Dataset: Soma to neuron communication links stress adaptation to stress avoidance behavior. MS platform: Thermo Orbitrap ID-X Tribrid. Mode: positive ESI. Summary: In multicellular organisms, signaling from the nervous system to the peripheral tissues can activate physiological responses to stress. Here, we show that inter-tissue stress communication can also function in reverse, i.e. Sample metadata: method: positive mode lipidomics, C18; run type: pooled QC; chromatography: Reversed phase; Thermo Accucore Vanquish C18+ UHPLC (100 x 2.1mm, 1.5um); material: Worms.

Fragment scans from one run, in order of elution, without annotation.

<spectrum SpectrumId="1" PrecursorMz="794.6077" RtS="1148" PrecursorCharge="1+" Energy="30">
<x>88.1120 95.0851 102.1278 132.1385 138.0631 163.0136 184.0742 235.0974 236.0936 250.1077 475.7947 794.6093</x>
<abundance>417 294 251 531 263 323 352 999 250 370 265 865</abundance>
</spectrum>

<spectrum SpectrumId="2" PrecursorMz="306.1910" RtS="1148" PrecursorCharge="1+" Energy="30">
<x>58.9854 64.3975 89.8385 109.7199 113.0596 113.4390 116.5620</x>
<abundance>737 659 625 673 999 677 629</abundance>
</spectrum>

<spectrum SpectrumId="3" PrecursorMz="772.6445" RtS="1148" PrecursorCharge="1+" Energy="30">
<x>82.8734 88.1109 142.9178 174.0871 184.0739 241.8139 244.9128 259.1023 439.1390 505.4270</x>
<abundance>370 290 242 296 999 315 293 273 286 500</abundance>
</spectrum>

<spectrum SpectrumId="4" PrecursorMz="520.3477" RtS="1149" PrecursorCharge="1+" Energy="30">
<x>88.1119 96.0865 102.1274 445.5352 508.6569</x>
<abundance>999 270 572 258 271</abundance>
</spectrum>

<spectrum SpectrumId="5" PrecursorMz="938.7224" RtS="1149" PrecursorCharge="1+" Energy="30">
<x>105.0698 115.0864 115.0979 117.0705 119.0854 121.1010 131.0857 133.1025 173.1319 184.0733 185.1343 201.1625 695.4097</x>
<abundance>686 492 585 825 927 719 999 836 519 659 636 559 516</abundance>
</spectrum>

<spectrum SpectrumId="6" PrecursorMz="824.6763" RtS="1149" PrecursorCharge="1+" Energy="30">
<x>95.0857 126.1578 184.0732 375.2488 565.9376 581.7663 620.5596</x>
<abundance>999 821 827 749 752 806 827</abundance>
</spectrum>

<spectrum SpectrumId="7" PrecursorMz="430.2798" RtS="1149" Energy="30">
<x>56.9767 65.0947 88.1119 102.1276</x>
<abundance>182 191 999 251</abundance>
</spectrum>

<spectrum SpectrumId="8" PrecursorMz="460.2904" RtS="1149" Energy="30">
<x>59.0604 88.1119 102.1275 119.0856 159.0655 248.9949 383.3170</x>
<abundance>418 875 684 840 999 257 607</abundance>
</spectrum>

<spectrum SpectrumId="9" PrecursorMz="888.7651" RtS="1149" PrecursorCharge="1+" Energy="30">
<x>109.1012 150.8135 184.0741 492.7973 575.5041 585.4839</x>
<abundance>418 420 999 464 555 639</abundance>
</spectrum>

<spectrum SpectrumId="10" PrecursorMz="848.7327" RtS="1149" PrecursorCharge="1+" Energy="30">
<x>95.0857 184.0724 257.1353 374.4317 535.4742 549.4561 563.4712 591.7755 840.6967</x>
<abundance>429 617 378 363 999 429 653 396 378</abundance>
</spectrum>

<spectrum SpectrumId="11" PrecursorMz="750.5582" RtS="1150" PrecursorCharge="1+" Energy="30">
<x>88.1120 102.1282 146.8674 424.3478 450.3687 475.5401</x>
<abundance>999 44 36 37 36 30</abundance>
</spectrum>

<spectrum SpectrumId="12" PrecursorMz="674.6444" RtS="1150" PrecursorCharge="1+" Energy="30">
<x>81.0696 83.0856 89.0601 95.0855 97.1007 109.1011 123.1168 137.1326 261.2228 279.2332 280.2346 670.7513 674.6381</x>
<abundance>736 302 224 973 464 708 552 249 317 492 236 221 999</abundance>
</spectrum>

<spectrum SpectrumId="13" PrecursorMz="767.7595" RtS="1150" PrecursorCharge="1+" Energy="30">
<x>88.1121 102.1274 166.4839</x>
<abundance>999 89 79</abundance>
</spectrum>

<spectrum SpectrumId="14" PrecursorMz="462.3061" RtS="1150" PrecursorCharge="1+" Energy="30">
<x>63.4929 88.1117 102.1274 107.9196 116.3131</x>
<abundance>162 999 495 184 162</abundance>
</spectrum>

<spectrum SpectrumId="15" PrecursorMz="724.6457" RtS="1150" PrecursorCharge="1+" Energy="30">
<x>88.1118 136.8391 190.8048 234.9618 250.2535 312.1257</x>
<abundance>696 677 750 713 999 631</abundance>
</spectrum>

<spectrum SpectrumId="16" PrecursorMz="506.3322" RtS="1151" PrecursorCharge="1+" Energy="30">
<x>66.2660 72.2678 74.0962 77.7047 87.5177 88.1119 88.7398 97.0647</x>
<abundance>137 139 138 136 128 999 143 126</abundance>
</spectrum>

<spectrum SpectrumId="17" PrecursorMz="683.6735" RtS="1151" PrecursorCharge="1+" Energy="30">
<x>138.1612 250.2539 268.2644 286.2746 311.2938 312.3011 336.9254 425.3647 468.5591 647.6461 665.6606 666.6627</x>
<abundance>190 527 324 307 294 215 159 224 168 193 999 176</abundance>
</spectrum>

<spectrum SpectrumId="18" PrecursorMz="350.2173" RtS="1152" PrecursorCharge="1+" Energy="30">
<x>50.9652 53.0817 65.8999 70.0874 77.0516 97.0655 102.0333 104.8565 108.9345 111.9218 113.0178 119.9366 125.0429 125.8658 144.1384 149.1149 158.2041 159.1242 165.1162 171.2129 180.0179 195.9538 204.7919 231.2823 235.2464 254.3051 258.1621 265.9915 266.1863 271.2732 285.7388 316.2561 323.7479 330.9302 335.3347 339.8267</x>
<abundance>825 865 961 931 802 781 925 839 763 896 791 898 765 913 884 859 821 909 798 833 818 846 866 795 893 939 886 895 842 857 999 804 795 951 782 899</abundance>
</spectrum>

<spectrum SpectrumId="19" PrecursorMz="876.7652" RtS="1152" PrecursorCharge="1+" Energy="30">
<x>109.1008 161.8783 184.0730 563.4894 573.4941 575.5082</x>
<abundance>590 552 999 544 787 671</abundance>
</spectrum>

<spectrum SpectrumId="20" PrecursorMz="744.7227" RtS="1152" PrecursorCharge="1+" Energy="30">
<x>88.1120 507.6822 530.7698 699.1882</x>
<abundance>999 178 162 194</abundance>
</spectrum>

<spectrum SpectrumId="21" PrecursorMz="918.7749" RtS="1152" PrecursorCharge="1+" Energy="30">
<x>109.1017 283.3105 347.6732 493.8063 589.5236 610.7527</x>
<abundance>999 739 746 807 952 973</abundance>
</spectrum>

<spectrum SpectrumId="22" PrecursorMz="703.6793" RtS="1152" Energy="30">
<x>88.1117 89.0598 133.0860 149.0410 370.7039 398.8853 465.6554 486.7798 649.8148</x>
<abundance>418 999 867 357 418 420 347 342 390</abundance>
</spectrum>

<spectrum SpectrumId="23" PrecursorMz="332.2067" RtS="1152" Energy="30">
<x>52.8328 56.6186 57.2613 62.2277 69.1727 88.1122 125.3193</x>
<abundance>356 291 316 334 278 999 305</abundance>
</spectrum>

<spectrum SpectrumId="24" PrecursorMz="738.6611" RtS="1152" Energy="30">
<x>88.1122 115.0610 151.0114 159.1648 327.7441</x>
<abundance>999 385 286 322 295</abundance>
</spectrum>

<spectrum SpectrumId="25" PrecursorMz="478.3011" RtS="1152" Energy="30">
<x>88.1119</x>
<abundance>999</abundance>
</spectrum>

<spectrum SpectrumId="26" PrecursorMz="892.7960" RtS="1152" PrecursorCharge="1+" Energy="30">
<x>142.1061 184.0739 819.5353</x>
<abundance>600 999 541</abundance>
</spectrum>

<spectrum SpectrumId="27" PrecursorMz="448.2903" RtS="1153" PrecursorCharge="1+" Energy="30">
<x>71.0313 88.1119 138.0730 233.0499</x>
<abundance>92 999 78 89</abundance>
</spectrum>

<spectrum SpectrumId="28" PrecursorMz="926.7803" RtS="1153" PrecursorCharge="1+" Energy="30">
<x>181.2043 390.7764 470.3820 478.6660 554.9177 589.5165 767.9957 808.2144</x>
<abundance>305 328 307 369 318 999 310 332</abundance>
</spectrum>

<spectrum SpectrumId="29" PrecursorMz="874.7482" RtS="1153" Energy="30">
<x>95.0856 105.0699 107.0857 109.1012 117.0699 118.8708 119.0857 121.1011 131.0858 133.1012 145.1013 149.1323 159.1162 161.1332 163.1475 185.1306 197.1308 201.1651 271.2273 308.1153 328.7412 555.4376 561.4839 589.4865</x>
<abundance>999 672 459 678 748 282 494 914 498 606 635 370 490 352 275 303 264 556 347 277 352 638 638 265</abundance>
</spectrum>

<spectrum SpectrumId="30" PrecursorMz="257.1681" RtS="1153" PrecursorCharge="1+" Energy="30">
<x>189.9314 257.1662</x>
<abundance>153 999</abundance>
</spectrum>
